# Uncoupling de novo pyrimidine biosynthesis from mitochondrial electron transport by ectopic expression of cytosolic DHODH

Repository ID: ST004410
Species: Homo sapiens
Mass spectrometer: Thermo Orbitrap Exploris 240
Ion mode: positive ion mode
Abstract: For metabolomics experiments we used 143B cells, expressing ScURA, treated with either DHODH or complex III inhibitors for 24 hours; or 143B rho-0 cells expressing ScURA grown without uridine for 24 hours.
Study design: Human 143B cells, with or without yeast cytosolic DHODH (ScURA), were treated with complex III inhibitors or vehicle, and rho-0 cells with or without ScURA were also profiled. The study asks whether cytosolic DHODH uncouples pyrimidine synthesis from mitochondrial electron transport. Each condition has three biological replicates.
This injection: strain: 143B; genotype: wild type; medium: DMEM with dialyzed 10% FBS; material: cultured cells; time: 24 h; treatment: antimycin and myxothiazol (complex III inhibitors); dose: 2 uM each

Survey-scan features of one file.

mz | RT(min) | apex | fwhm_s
102.128 | 6.62 | 1.1e6 | 9
79.230 | 6.64 | 6.2e5 | 17
79.008 | 6.64 | 5.4e5 | 16
79.674 | 6.64 | 2.8e5 | 10
78.786 | 6.64 | 2.6e5 | 4
224.059 | 6.64 | 1.4e5 | 22
711.111 | 6.67 | 7.8e4 | 17
198.089 | 6.69 | 1.0e5 | 8
104.071 | 6.72 | 7.5e5 | 9
88.064 | 6.73 | 1.3e5 | 17
711.109 | 6.73 | 9.7e4 | 7
283.093 | 6.75 | 1.4e5 | 13
105.090 | 6.75 | 8.2e4 | 25
158.154 | 6.76 | 1.0e5 | 13
78.786 | 6.81 | 3.3e5 | 10
247.129 | 6.81 | 1.5e5 | 7
249.108 | 6.83 | 1.3e5 | 8
120.066 | 6.84 | 7.5e5 | 5
306.049 | 6.84 | 1.4e5 | 7
869.081 | 6.84 | 9.1e4 | 11
235.093 | 6.86 | 1.0e5 | 9
178.123 | 6.87 | 2.1e5 | 13
204.087 | 6.87 | 1.7e5 | 11
240.144 | 6.87 | 1.1e5 | 18
715.048 | 6.89 | 3.0e5 | 8
275.135 | 6.89 | 2.6e5 | 9
419.052 | 6.89 | 7.8e4 | 7
212.102 | 6.90 | 1.4e5 | 26
524.560 | 6.90 | 8.4e4 | 16
415.558 | 6.90 | 8.1e4 | 24
344.091 | 6.92 | 2.0e5 | 7
385.129 | 6.92 | 1.9e5 | 10
711.111 | 6.92 | 1.2e5 | 16
288.041 | 6.92 | 9.3e4 | 38
503.051 | 6.93 | 3.4e5 | 40
810.134 | 6.93 | 1.4e5 | 21
168.123 | 6.93 | 1.1e5 | 46
194.085 | 6.95 | 1.2e6 | 16
443.058 | 6.95 | 4.4e5 | 24
78.786 | 6.95 | 3.6e5 | 8
220.118 | 6.95 | 3.1e5 | 6
346.038 | 6.95 | 1.5e5 | 30
175.096 | 6.95 | 1.3e5 | 8
606.561 | 6.95 | 1.0e5 | 23
279.119 | 6.95 | 9.5e4 | 11
526.556 | 6.95 | 9.4e4 | 11
343.006 | 6.95 | 8.9e4 | 30
173.021 | 6.95 | 8.3e4 | 6
232.044 | 6.96 | 3.8e5 | 42
313.546 | 6.96 | 3.5e5 | 31
555.555 | 6.96 | 1.6e5 | 17
258.127 | 6.96 | 9.8e4 | 6
198.097 | 6.96 | 9.4e4 | 4
577.563 | 6.96 | 7.9e4 | 10
501.054 | 6.98 | 7.4e5 | 42
350.121 | 6.98 | 1.1e5 | 15
447.551 | 6.98 | 1.1e5 | 16
71.037 | 6.98 | 8.5e4 | 27
656.070 | 7.00 | 3.1e5 | 42
495.063 | 7.00 | 2.9e5 | 41
471.557 | 7.00 | 2.3e5 | 20
552.559 | 7.00 | 2.1e5 | 26
711.039 | 7.00 | 1.2e5 | 27
715.033 | 7.00 | 1.2e5 | 22
194.070 | 7.00 | 9.7e4 | 36
174.128 | 7.00 | 8.8e4 | 16
722.053 | 7.00 | 8.8e4 | 36
420.051 | 7.00 | 8.3e4 | 28
660.064 | 7.01 | 5.2e5 | 45
711.054 | 7.01 | 3.1e5 | 22
88.064 | 7.01 | 1.7e5 | 10
452.045 | 7.01 | 1.4e5 | 36
258.138 | 7.01 | 1.3e5 | 11
258.082 | 7.01 | 1.2e5 | 9
364.552 | 7.03 | 4.4e5 | 35
291.038 | 7.03 | 1.8e5 | 34
817.077 | 7.03 | 1.3e5 | 16
193.082 | 7.03 | 9.9e4 | 6
279.093 | 7.03 | 8.7e4 | 12
239.200 | 7.03 | 8.5e4 | 14
393.051 | 7.04 | 9.0e5 | 43
341.045 | 7.04 | 4.3e5 | 34
79.674 | 7.04 | 3.8e5 | 24
876.071 | 7.04 | 3.0e5 | 19
712.568 | 7.04 | 1.6e5 | 8
578.563 | 7.04 | 1.3e5 | 5
282.118 | 7.04 | 1.3e5 | 8
602.068 | 7.04 | 9.2e4 | 15
684.203 | 7.04 | 8.5e4 | 16
721.056 | 7.06 | 1.3e6 | 43
418.554 | 7.06 | 9.8e5 | 34
79.008 | 7.06 | 8.3e5 | 32
392.052 | 7.06 | 3.0e5 | 26
473.554 | 7.06 | 2.4e5 | 16
234.041 | 7.06 | 1.9e5 | 47
196.067 | 7.06 | 1.4e5 | 26
711.029 | 7.06 | 1.3e5 | 33
715.023 | 7.06 | 1.2e5 | 35
88.064 | 7.06 | 1.1e5 | 4
525.559 | 7.06 | 1.0e5 | 7
285.206 | 7.06 | 8.2e4 | 11
874.573 | 7.06 | 8.1e4 | 8
289.041 | 7.07 | 9.3e5 | 47
312.547 | 7.07 | 5.4e5 | 26
662.061 | 7.07 | 3.5e5 | 43
310.550 | 7.07 | 3.4e5 | 31
472.555 | 7.07 | 3.1e5 | 15
871.078 | 7.07 | 2.3e5 | 31
708.074 | 7.07 | 1.8e5 | 17
368.546 | 7.07 | 1.0e5 | 17
661.061 | 7.07 | 9.0e4 | 16
178.268 | 7.07 | 7.8e4 | 7
447.052 | 7.09 | 1.1e6 | 33
366.549 | 7.09 | 3.2e5 | 34
720.055 | 7.09 | 2.9e5 | 37
821.071 | 7.09 | 1.8e5 | 15
258.086 | 7.09 | 1.3e5 | 8
240.144 | 7.09 | 1.2e5 | 16
335.279 | 7.09 | 8.5e4 | 12
61.562 | 7.09 | 8.5e4 | 30
555.056 | 7.11 | 1.1e6 | 31
391.054 | 7.11 | 1.0e6 | 38
550.063 | 7.11 | 9.1e5 | 36
606.062 | 7.11 | 8.7e5 | 23
497.060 | 7.11 | 6.1e5 | 46
395.048 | 7.11 | 5.3e5 | 36
78.786 | 7.11 | 3.9e5 | 15
183.035 | 7.11 | 3.1e5 | 35
610.056 | 7.11 | 2.8e5 | 14
367.547 | 7.11 | 2.5e5 | 28
664.058 | 7.11 | 2.4e5 | 36
611.055 | 7.11 | 2.4e5 | 21
666.055 | 7.11 | 1.2e5 | 16
550.562 | 7.11 | 1.1e5 | 9
133.061 | 7.11 | 1.0e5 | 5
355.171 | 7.11 | 9.3e4 | 5
605.063 | 7.12 | 9.6e5 | 33
79.452 | 7.12 | 7.9e5 | 44
420.551 | 7.12 | 7.2e5 | 34
198.097 | 7.12 | 5.2e5 | 7
658.067 | 7.12 | 4.8e5 | 43
365.550 | 7.12 | 4.5e5 | 22
79.674 | 7.12 | 4.3e5 | 9
723.053 | 7.12 | 3.9e5 | 40
416.557 | 7.12 | 3.8e5 | 24
872.077 | 7.12 | 3.7e5 | 28
470.558 | 7.12 | 2.3e5 | 20
397.045 | 7.12 | 1.7e5 | 29
124.040 | 7.12 | 1.0e5 | 6
716.061 | 7.14 | 1.4e6 | 35
607.061 | 7.14 | 1.0e6 | 32
339.049 | 7.14 | 9.6e5 | 31
417.555 | 7.14 | 7.2e5 | 32
556.054 | 7.14 | 6.9e5 | 31
337.052 | 7.14 | 6.1e5 | 26
603.066 | 7.14 | 4.4e5 | 29
422.548 | 7.14 | 2.3e5 | 8
551.560 | 7.14 | 2.3e5 | 13
474.553 | 7.14 | 2.0e5 | 14
870.080 | 7.14 | 1.8e5 | 21
180.038 | 7.14 | 1.5e5 | 38
309.552 | 7.14 | 1.4e5 | 7
715.105 | 7.14 | 1.3e5 | 22
605.562 | 7.14 | 1.1e5 | 14
445.055 | 7.15 | 1.4e6 | 29
79.230 | 7.15 | 1.0e6 | 35
608.059 | 7.15 | 7.3e5 | 22
873.075 | 7.15 | 4.1e5 | 29
178.041 | 7.15 | 1.9e5 | 25
166.086 | 7.15 | 1.7e5 | 12
819.073 | 7.15 | 1.6e5 | 30
343.042 | 7.15 | 1.6e5 | 22
607.560 | 7.15 | 1.1e5 | 12
264.108 | 7.15 | 1.0e5 | 6
61.340 | 7.15 | 9.7e4 | 28
269.248 | 7.15 | 8.0e4 | 17
499.057 | 7.17 | 9.9e5 | 41
874.074 | 7.17 | 4.9e5 | 19
230.047 | 7.17 | 3.4e5 | 44
553.558 | 7.17 | 2.3e5 | 22
256.081 | 7.17 | 2.1e5 | 7
88.064 | 7.17 | 1.7e5 | 7
78.564 | 7.17 | 1.0e5 | 37
419.552 | 7.18 | 1.2e6 | 33
344.042 | 7.18 | 7.9e5 | 43
442.060 | 7.18 | 7.7e5 | 36
421.549 | 7.18 | 4.6e5 | 24
554.556 | 7.18 | 2.5e5 | 12
299.258 | 7.18 | 2.5e5 | 11
713.566 | 7.18 | 1.9e5 | 14
257.067 | 7.18 | 1.7e5 | 8
445.554 | 7.18 | 1.7e5 | 9
79.896 | 7.18 | 1.5e5 | 43
179.091 | 7.18 | 1.4e5 | 13
97.028 | 7.18 | 1.4e5 | 5
654.072 | 7.18 | 1.4e5 | 12
328.151 | 7.18 | 1.1e5 | 5
180.087 | 7.20 | 9.5e5 | 9
604.065 | 7.20 | 5.5e5 | 32
85.028 | 7.20 | 3.0e5 | 5
127.039 | 7.20 | 1.4e5 | 5
105.090 | 7.20 | 1.3e5 | 7
164.029 | 7.21 | 5.8e5 | 4
366.133 | 7.21 | 3.3e5 | 5
436.084 | 7.23 | 8.8e5 | 5
251.017 | 7.23 | 6.0e5 | 5
271.226 | 7.23 | 5.7e5 | 17
429.172 | 7.23 | 3.5e5 | 5
182.081 | 7.23 | 3.2e5 | 11
335.095 | 7.25 | 8.8e5 | 3
406.132 | 7.25 | 8.1e5 | 3
226.925 | 7.25 | 7.6e5 | 8
86.096 | 7.25 | 7.6e5 | 7
208.061 | 7.25 | 7.0e5 | 7
176.092 | 7.25 | 6.4e5 | 6
86.097 | 7.25 | 5.1e5 | 8
98.984 | 7.25 | 4.5e5 | 7
211.962 | 7.25 | 4.1e5 | 6
258.329 | 7.25 | 3.8e5 | 8
295.043 | 7.25 | 3.3e5 | 4
238.564 | 7.25 | 2.7e5 | 9
430.230 | 7.25 | 2.5e5 | 5
124.999 | 7.26 | 8.5e5 | 7
230.096 | 7.26 | 8.1e5 | 15
269.094 | 7.26 | 7.7e5 | 7
574.129 | 7.26 | 7.2e5 | 4
71.073 | 7.26 | 7.0e5 | 6
552.147 | 7.26 | 6.7e5 | 6
60.081 | 7.26 | 6.6e5 | 6
98.985 | 7.26 | 6.0e5 | 7
64.778 | 7.26 | 5.8e5 | 7
433.088 | 7.26 | 4.5e5 | 5
240.100 | 7.26 | 3.9e5 | 7
166.063 | 7.26 | 3.6e5 | 8
166.107 | 7.26 | 1.8e5 | 6
446.160 | 7.28 | 1.3e6 | 7
469.198 | 7.28 | 1.2e6 | 8
277.084 | 7.28 | 1.0e6 | 7
397.646 | 7.28 | 7.5e5 | 7
221.019 | 7.28 | 6.5e5 | 8
86.060 | 7.28 | 3.0e5 | 19
405.635 | 7.29 | 6.7e5 | 5
262.103 | 7.29 | 6.6e5 | 8
284.107 | 7.29 | 6.5e5 | 7
362.084 | 7.29 | 5.3e5 | 8
240.144 | 7.29 | 3.2e5 | 6
364.703 | 7.29 | 3.1e5 | 8
72.081 | 7.29 | 2.2e5 | 17
213.101 | 7.29 | 2.0e5 | 11
389.180 | 7.31 | 8.7e5 | 8
688.115 | 7.31 | 4.7e5 | 8
146.165 | 7.31 | 4.4e5 | 34
194.118 | 7.31 | 4.3e5 | 33
284.171 | 7.31 | 2.9e5 | 22
71.073 | 7.31 | 1.9e5 | 6
284.080 | 7.32 | 6.7e5 | 10
151.097 | 7.32 | 5.0e5 | 78
241.155 | 7.32 | 3.6e5 | 21
306.181 | 7.32 | 2.2e5 | 11
405.107 | 7.34 | 3.4e5 | 5
148.043 | 7.34 | 2.6e5 | 8
687.102 | 7.34 | 1.9e5 | 13
252.144 | 7.34 | 1.6e5 | 15
190.107 | 7.35 | 1.4e6 | 19
133.074 | 7.35 | 6.1e5 | 9
406.132 | 7.35 | 4.0e5 | 3
258.088 | 7.35 | 4.0e5 | 6
259.104 | 7.35 | 3.5e5 | 3
172.116 | 7.35 | 3.4e5 | 27
427.089 | 7.35 | 3.2e5 | 6
148.004 | 7.35 | 2.6e5 | 5
335.095 | 7.35 | 2.4e5 | 5
226.180 | 7.35 | 1.7e5 | 6
198.097 | 7.35 | 1.3e5 | 7
132.073 | 7.37 | 5.4e5 | 5
215.070 | 7.37 | 1.4e5 | 5
380.301 | 7.37 | 1.4e5 | 6
162.076 | 7.37 | 1.2e5 | 8
225.196 | 7.37 | 1.1e5 | 9
789.131 | 7.39 | 2.6e5 | 5
343.165 | 7.39 | 2.0e5 | 6
91.052 | 7.39 | 1.7e5 | 6
128.071 | 7.39 | 1.6e5 | 6
308.280 | 7.39 | 1.5e5 | 15
272.259 | 7.39 | 1.4e5 | 8
217.107 | 7.39 | 9.4e4 | 10
166.107 | 7.40 | 1.4e5 | 10
136.062 | 7.40 | 1.3e5 | 13
89.060 | 7.40 | 1.1e5 | 6
686.099 | 7.42 | 7.7e5 | 9
208.170 | 7.42 | 3.5e5 | 17
83.060 | 7.42 | 3.3e5 | 11
587.176 | 7.42 | 2.8e5 | 7
156.981 | 7.42 | 1.1e5 | 6
235.634 | 7.43 | 3.6e5 | 18
315.128 | 7.43 | 1.8e5 | 19
405.209 | 7.45 | 5.1e5 | 13
185.032 | 7.45 | 2.5e5 | 20
144.982 | 7.45 | 1.9e5 | 9
100.077 | 7.45 | 9.9e4 | 7
73.791 | 7.46 | 4.8e5 | 14
268.139 | 7.46 | 1.5e5 | 20
256.175 | 7.46 | 1.5e5 | 10
168.123 | 7.46 | 1.4e5 | 15
74.015 | 7.46 | 1.3e5 | 9
220.133 | 7.46 | 1.3e5 | 6
436.150 | 7.46 | 1.1e5 | 7
308.079 | 7.48 | 2.7e5 | 6
541.161 | 7.48 | 2.1e5 | 15
247.227 | 7.48 | 2.0e5 | 36
254.160 | 7.48 | 1.8e5 | 10
659.139 | 7.48 | 1.5e5 | 6
283.122 | 7.48 | 1.5e5 | 13
275.135 | 7.48 | 1.5e5 | 6
178.107 | 7.48 | 9.7e4 | 7
828.179 | 7.49 | 2.5e5 | 7
110.027 | 7.49 | 9.1e4 | 6
330.080 | 7.51 | 1.3e5 | 13
400.244 | 7.51 | 1.1e5 | 5
373.172 | 7.51 | 8.1e4 | 8
637.157 | 7.53 | 5.1e5 | 11
454.161 | 7.53 | 3.5e5 | 14
183.160 | 7.53 | 2.3e5 | 5
617.171 | 7.53 | 1.8e5 | 16
77.023 | 7.53 | 1.7e5 | 7
130.040 | 7.53 | 1.3e5 | 17
350.290 | 7.53 | 9.6e4 | 8
306.076 | 7.54 | 3.0e5 | 16
344.228 | 7.54 | 2.0e5 | 22
188.092 | 7.54 | 8.7e4 | 8
340.154 | 7.56 | 2.5e5 | 20
387.153 | 7.56 | 2.3e5 | 9
246.181 | 7.56 | 2.1e5 | 10
213.095 | 7.56 | 1.8e5 | 11
656.149 | 7.56 | 1.2e5 | 15
309.129 | 7.57 | 1.2e6 | 6
147.084 | 7.57 | 1.1e6 | 7
349.065 | 7.57 | 8.4e5 | 7
280.092 | 7.57 | 7.7e5 | 3
336.088 | 7.57 | 5.0e5 | 6
152.032 | 7.57 | 5.0e5 | 6
346.047 | 7.57 | 4.2e5 | 16
151.048 | 7.57 | 3.8e5 | 21
233.059 | 7.57 | 3.0e5 | 8
230.114 | 7.57 | 2.5e5 | 11
497.130 | 7.57 | 2.0e5 | 9
331.093 | 7.57 | 1.9e5 | 10
246.018 | 7.57 | 1.2e5 | 8
293.146 | 7.59 | 1.3e6 | 14
147.101 | 7.59 | 8.8e5 | 8
147.050 | 7.59 | 6.7e5 | 5
495.134 | 7.59 | 6.5e5 | 8
510.080 | 7.59 | 3.1e5 | 15
351.061 | 7.59 | 2.8e5 | 9
77.023 | 7.59 | 1.6e5 | 9
85.052 | 7.59 | 1.6e5 | 6
477.162 | 7.59 | 1.6e5 | 17
99.055 | 7.59 | 1.1e5 | 18
147.070 | 7.60 | 1.3e6 | 10
147.069 | 7.60 | 9.3e5 | 13
171.076 | 7.60 | 8.8e5 | 16
149.083 | 7.60 | 7.7e5 | 13
85.048 | 7.62 | 8.6e5 | 13
132.102 | 7.62 | 7.9e5 | 14
225.054 | 7.62 | 6.5e5 | 10
244.023 | 7.62 | 3.9e5 | 14
146.081 | 7.62 | 1.8e5 | 19
80.050 | 7.62 | 1.8e5 | 20
130.046 | 7.63 | 7.3e5 | 17
130.058 | 7.63 | 1.9e5 | 7
199.180 | 7.63 | 1.5e5 | 7
85.028 | 7.63 | 1.5e5 | 13
238.129 | 7.63 | 1.4e5 | 11
312.166 | 7.63 | 1.2e5 | 7
348.070 | 7.65 | 2.9e5 | 10
329.005 | 7.65 | 2.1e5 | 19
336.275 | 7.65 | 1.5e5 | 18
254.160 | 7.65 | 1.4e5 | 8
147.082 | 7.67 | 8.0e5 | 18
73.791 | 7.67 | 5.6e5 | 8
542.069 | 7.67 | 2.8e5 | 18
146.092 | 7.67 | 2.8e5 | 13
269.211 | 7.67 | 2.1e5 | 16
893.366 | 7.67 | 2.1e5 | 12
124.059 | 7.67 | 1.9e5 | 10
147.171 | 7.67 | 1.8e5 | 13
196.080 | 7.67 | 1.5e5 | 43
286.151 | 7.68 | 3.4e5 | 14
828.179 | 7.68 | 3.4e5 | 8
386.068 | 7.68 | 3.1e5 | 8
166.107 | 7.68 | 1.9e5 | 4
73.902 | 7.68 | 1.2e5 | 11
847.183 | 7.70 | 3.3e5 | 10
352.125 | 7.70 | 1.8e5 | 12
340.028 | 7.71 | 3.3e5 | 8
298.957 | 7.71 | 2.5e5 | 7
240.144 | 7.71 | 1.9e5 | 32
304.187 | 7.71 | 1.4e5 | 7
428.037 | 7.71 | 1.2e5 | 5
332.069 | 7.71 | 1.1e5 | 6
